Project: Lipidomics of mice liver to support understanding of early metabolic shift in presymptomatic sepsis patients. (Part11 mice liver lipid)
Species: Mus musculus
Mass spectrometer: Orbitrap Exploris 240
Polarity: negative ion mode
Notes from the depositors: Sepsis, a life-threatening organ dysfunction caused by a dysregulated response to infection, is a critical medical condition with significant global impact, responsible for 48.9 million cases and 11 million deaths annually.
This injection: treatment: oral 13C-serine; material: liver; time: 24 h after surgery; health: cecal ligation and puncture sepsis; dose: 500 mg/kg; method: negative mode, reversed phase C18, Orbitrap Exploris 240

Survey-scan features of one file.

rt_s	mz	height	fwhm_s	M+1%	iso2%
181	703.476	6.7e4	4	47	-
181	651.123	6.0e4	3	-	-
181	389.212	5.8e4	5	-	-
181	583.136	5.7e4	4	-	-
181	400.156	5.7e4	4	-	-
182	374.132	2.8e5	4	23	36
182	397.138	9.3e4	5	31	-
182	428.100	6.1e4	4	-	-
184	257.819	9.6e4	5	-	-
185	492.109	6.8e4	4	-	-
185	261.892	6.8e4	5	-	-
186	502.138	7.7e4	45	-	-
186	512.166	5.6e4	3	-	-
186	522.136	2.6e5	3	19	-
186	543.145	1.1e5	3	-	-
186	595.101	1.1e5	3	-	-
186	248.849	7.0e4	8	-	-
186	565.299	5.6e4	5	-	-
187	524.850	7.7e4	7	83	-
187	745.119	7.0e4	3	-	-
187	528.187	6.2e4	6	-	-
187	449.312	6.1e4	5	-	-
187	297.047	5.8e4	5	-	-
187	344.135	5.6e4	5	-	-
188	603.228	1.7e5	5	38	-
188	772.454	1.6e5	3	41	-
188	377.273	1.4e5	11	-	-
188	343.994	1.3e5	7	-	-
188	1005.500	1.2e5	3	62	-
188	322.887	1.0e5	8	-	-
188	513.188	8.7e4	4	-	-
188	1067.470	7.7e4	3	-	-
188	514.833	7.4e4	5	-	-
188	337.205	6.8e4	4	-	-
188	513.262	6.3e4	4	-	-
188	508.281	6.2e4	3	-	-
188	339.200	3.0e5	5	20	-
188	297.153	3.0e5	5	21	-
188	808.573	2.8e5	3	43	16
188	277.184	2.6e5	4	12	-
188	291.200	2.2e5	4	21	-
188	381.174	2.1e5	3	34	-
188	570.211	2.0e5	5	36	-
188	265.148	2.0e5	4	-	-
188	457.297	1.8e5	5	29	-
188	739.567	1.8e5	3	48	-
188	403.306	1.7e5	3	-	-
188	519.186	1.6e5	4	26	44
188	671.215	1.5e5	5	-	-
188	535.181	1.5e5	3	-	-
188	700.168	1.4e5	4	33	-
188	517.186	1.4e5	4	-	-
188	857.462	1.3e5	4	64	101
188	791.583	1.3e5	3	53	-
188	305.215	1.3e5	4	-	-
188	529.184	1.2e5	5	50	80
188	759.539	1.2e5	5	53	17
188	861.458	1.2e5	4	-	-
188	446.846	1.1e5	5	-	-
188	320.886	1.0e5	76	-	-
188	503.192	1.0e5	4	-	-
188	316.887	1.0e5	6	-	-
188	532.182	9.8e4	3	-	-
188	762.424	9.5e4	3	-	-
188	309.174	9.4e4	4	-	-
188	533.183	9.4e4	5	-	-
188	516.186	8.7e4	5	-	-
188	843.489	8.5e4	3	-	-
188	518.187	8.4e4	5	-	-
188	456.862	8.1e4	13	-	-
188	281.249	7.1e4	4	-	-
188	440.223	7.1e4	5	-	-
188	203.074	7.1e4	5	-	-
188	768.156	6.9e4	4	-	-
188	204.957	6.9e4	26	-	-
188	655.398	6.8e4	4	-	-
188	384.875	6.3e4	8	-	-
188	665.427	6.3e4	5	-	-
188	353.200	6.1e4	5	-	-
188	677.139	5.9e4	3	-	-
188	739.109	5.9e4	3	-	-
188	534.182	5.9e4	3	-	-
188	319.231	5.7e4	4	-	-
189	632.181	2.3e5	4	28	-
189	255.233	1.7e5	3	-	-
189	860.462	1.2e5	4	-	-
189	231.932	1.1e5	36	-	-
189	491.359	1.1e5	5	37	-
189	293.179	9.6e4	5	-	-
189	487.322	8.6e4	5	36	-
189	638.198	8.1e4	3	-	-
189	406.309	7.7e4	3	-	-
189	373.045	7.6e4	6	-	-
189	560.182	6.1e4	6	-	-
189	612.315	5.8e4	5	54	-
189	443.223	5.7e4	5	-	-
190	581.140	2.5e5	3	56	37
190	480.170	9.1e4	5	-	-
190	446.085	6.0e4	5	-	-
190	671.099	5.7e4	3	-	-
